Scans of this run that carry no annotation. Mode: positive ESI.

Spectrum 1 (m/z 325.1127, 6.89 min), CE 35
#Product m/z  intensity
97.0522  5
109.1304  3
127.1065  20
144.9594  36
147.1698  3
162.9719  68
192.9757  3
216.9838  3
223.1566  3
246.9751  4
253.0977  9
258.8839  12
270.9318  38
287.8907  12
288.9060  100
305.1533  3
306.1273  11
307.0590  14

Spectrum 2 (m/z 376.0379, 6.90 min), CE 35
#Product m/z  intensity
307.9765  100

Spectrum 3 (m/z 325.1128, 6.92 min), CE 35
#Product m/z  intensity
97.0196  5
108.9872  3
127.0658  21
145.0399  39
147.0918  5
163.0162  62
193.0958  2
216.8736  3
222.9256  3
229.0672  3
247.0325  4
253.1250  9
258.8008  16
270.9564  44
278.9217  4
288.1418  25
288.8274  100
305.0873  13
306.1173  22
307.0574  18

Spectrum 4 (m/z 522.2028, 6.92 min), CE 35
#Product m/z  intensity
210.2621  8
271.0164  9
287.0863  5
288.7727  9
306.7714  10
309.1670  10
324.7388  100
340.6518  7
342.7155  65
375.3334  16
477.4356  14
484.4540  11
486.2983  29
487.0650  14
504.5618  70

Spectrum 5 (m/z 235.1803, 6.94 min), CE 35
#Product m/z  intensity
86.0583  100
87.0915  5

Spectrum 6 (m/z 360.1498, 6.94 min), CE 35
#Product m/z  intensity
127.0714  3
145.1002  4
163.0788  4
180.0467  6
198.1835  6
258.7424  4
276.9020  4
288.9786  14
306.7974  11
324.0672  16
324.7997  100
341.2472  3
342.0432  10
342.8676  65

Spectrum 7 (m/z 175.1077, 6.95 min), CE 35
#Product m/z  intensity
112.0506  100
113.0613  6
115.1252  3
116.0916  5
129.0137  58
129.9823  6
132.0990  2
157.0304  26
158.0941  7

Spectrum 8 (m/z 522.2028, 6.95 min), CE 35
#Product m/z  intensity
152.9639  7
243.1109  7
288.9810  7
325.0239  72
342.7784  100
347.1838  33
358.9686  9
410.8768  9
433.2950  9
468.2662  18
478.5245  10
486.7831  64
494.1463  7
504.0364  11
504.8207  64
506.1569  14

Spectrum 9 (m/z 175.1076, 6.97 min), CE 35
#Product m/z  intensity
69.9998  6
112.0184  100
113.0399  7
115.0353  3
116.0553  3
128.9762  57
130.1277  6
139.9147  2
157.0210  23
158.0698  5

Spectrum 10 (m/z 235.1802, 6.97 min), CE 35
#Product m/z  intensity
86.0821  100
87.0371  5

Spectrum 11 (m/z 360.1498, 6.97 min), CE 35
#Product m/z  intensity
127.0334  3
145.0659  3
162.9506  4
180.0366  5
198.0556  4
245.2703  2
258.9448  2
276.7018  5
288.3266  3
289.0561  12
306.7857  9
323.3572  5
324.7515  100
341.8984  10
342.8170  59

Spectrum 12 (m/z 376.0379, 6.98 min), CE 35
#Product m/z  intensity
307.9380  100

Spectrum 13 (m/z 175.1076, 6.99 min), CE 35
#Product m/z  intensity
70.0559  5
112.0273  100
113.0232  6
115.0801  3
116.0635  4
128.9786  56
129.9751  6
139.8709  2
157.0908  21
158.1141  3

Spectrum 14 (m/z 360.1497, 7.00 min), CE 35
#Product m/z  intensity
127.1023  4
145.0301  3
163.1205  4
180.0384  7
198.0591  6
227.0545  3
245.2161  4
258.7552  4
276.1600  2
276.9196  5
289.0782  11
306.8385  12
324.2247  32
324.9580  100
341.6892  6
342.6889  75

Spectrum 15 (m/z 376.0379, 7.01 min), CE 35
#Product m/z  intensity
307.9336  100

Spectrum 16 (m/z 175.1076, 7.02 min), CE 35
#Product m/z  intensity
70.0320  5
112.0132  100
113.0926  6
115.1037  3
116.0673  3
128.9750  58
130.1066  5
139.9781  2
157.0370  20
158.0317  4

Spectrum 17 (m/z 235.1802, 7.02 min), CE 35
#Product m/z  intensity
86.0441  100
87.0611  5

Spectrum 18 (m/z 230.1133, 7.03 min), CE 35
#Product m/z  intensity
73.1042  2
101.0297  55
102.0707  2
167.0793  10
212.0934  100
213.1421  12

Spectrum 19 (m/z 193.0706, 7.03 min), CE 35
#Product m/z  intensity
87.0054  4
129.0154  16
146.8418  100
174.1978  2
175.1173  6

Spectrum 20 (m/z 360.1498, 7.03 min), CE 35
#Product m/z  intensity
127.0460  6
145.0203  5
162.9859  8
180.0233  7
198.0450  5
259.0329  4
276.2355  3
276.9531  4
288.8418  18
306.1675  2
306.8134  10
322.9787  2
323.9531  11
324.7753  100
342.7671  68

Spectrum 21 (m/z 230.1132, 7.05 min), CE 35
#Product m/z  intensity
101.0291  55
102.0720  2
167.1077  9
212.1128  100
213.1426  12

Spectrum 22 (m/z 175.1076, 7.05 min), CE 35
#Product m/z  intensity
70.0313  5
87.9567  2
112.0076  100
113.0972  6
115.1187  3
116.0268  3
128.9583  59
130.0133  20
134.1083  2
157.0360  19
158.1071  5

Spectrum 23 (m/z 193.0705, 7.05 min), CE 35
#Product m/z  intensity
87.0209  5
129.0301  16
146.8812  100
164.8312  5
175.0721  6

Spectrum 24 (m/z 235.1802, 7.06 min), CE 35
#Product m/z  intensity
86.0702  100

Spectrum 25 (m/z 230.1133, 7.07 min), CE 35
#Product m/z  intensity
72.9810  2
101.0602  52
102.1208  2
167.0670  9
186.1394  2
212.1233  100
213.1396  13

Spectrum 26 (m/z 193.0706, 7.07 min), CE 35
#Product m/z  intensity
87.0194  4
128.9534  16
146.8408  100
174.2072  2
174.9835  6

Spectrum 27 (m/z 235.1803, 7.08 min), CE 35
#Product m/z  intensity
86.0656  100
87.0801  5

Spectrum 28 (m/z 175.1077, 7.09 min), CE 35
#Product m/z  intensity
97.1239  3
112.1126  100
115.0749  3
121.9575  6
129.0146  61
129.9641  5
139.9117  4
144.9619  2
147.1369  3
157.1593  19

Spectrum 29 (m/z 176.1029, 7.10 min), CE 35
#Product m/z  intensity
112.0143  4
117.0348  7
130.1364  100
131.1022  11
134.1054  19
140.9765  3
159.1016  12

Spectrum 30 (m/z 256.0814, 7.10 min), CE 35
#Product m/z  intensity
124.0295  100

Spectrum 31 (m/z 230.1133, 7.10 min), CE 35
#Product m/z  intensity
73.1055  2
101.0265  52
102.1406  2
167.1051  9
186.1660  5
212.1317  100
213.1449  12

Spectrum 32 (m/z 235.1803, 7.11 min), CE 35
#Product m/z  intensity
86.0766  100
87.0551  6

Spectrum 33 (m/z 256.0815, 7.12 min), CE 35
#Product m/z  intensity
124.0257  100
125.0115  2

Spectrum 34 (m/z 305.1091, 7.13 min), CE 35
#Product m/z  intensity
143.0712  100
144.0557  41

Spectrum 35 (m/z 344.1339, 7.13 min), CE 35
#Product m/z  intensity
136.0970  5
165.0490  14
182.0608  100
326.1107  7

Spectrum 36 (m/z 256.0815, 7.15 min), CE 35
#Product m/z  intensity
123.9851  100
125.0294  3

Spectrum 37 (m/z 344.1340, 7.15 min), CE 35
#Product m/z  intensity
136.1494  4
165.0917  11
182.0562  100
326.1142  4

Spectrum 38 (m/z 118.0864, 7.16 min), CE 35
#Product m/z  intensity
72.0380  100

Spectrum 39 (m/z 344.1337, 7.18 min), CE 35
#Product m/z  intensity
136.1540  3
165.0548  10
182.0552  100
326.0970  5

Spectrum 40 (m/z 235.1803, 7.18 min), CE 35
#Product m/z  intensity
86.0588  100

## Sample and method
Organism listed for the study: Cucurbita maxima
Instrument: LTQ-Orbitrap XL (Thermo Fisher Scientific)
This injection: treatment: raw; organism: Cucurbita maxima; tissue: fruit
Title: LC-MS analysis of boiled squash
Repository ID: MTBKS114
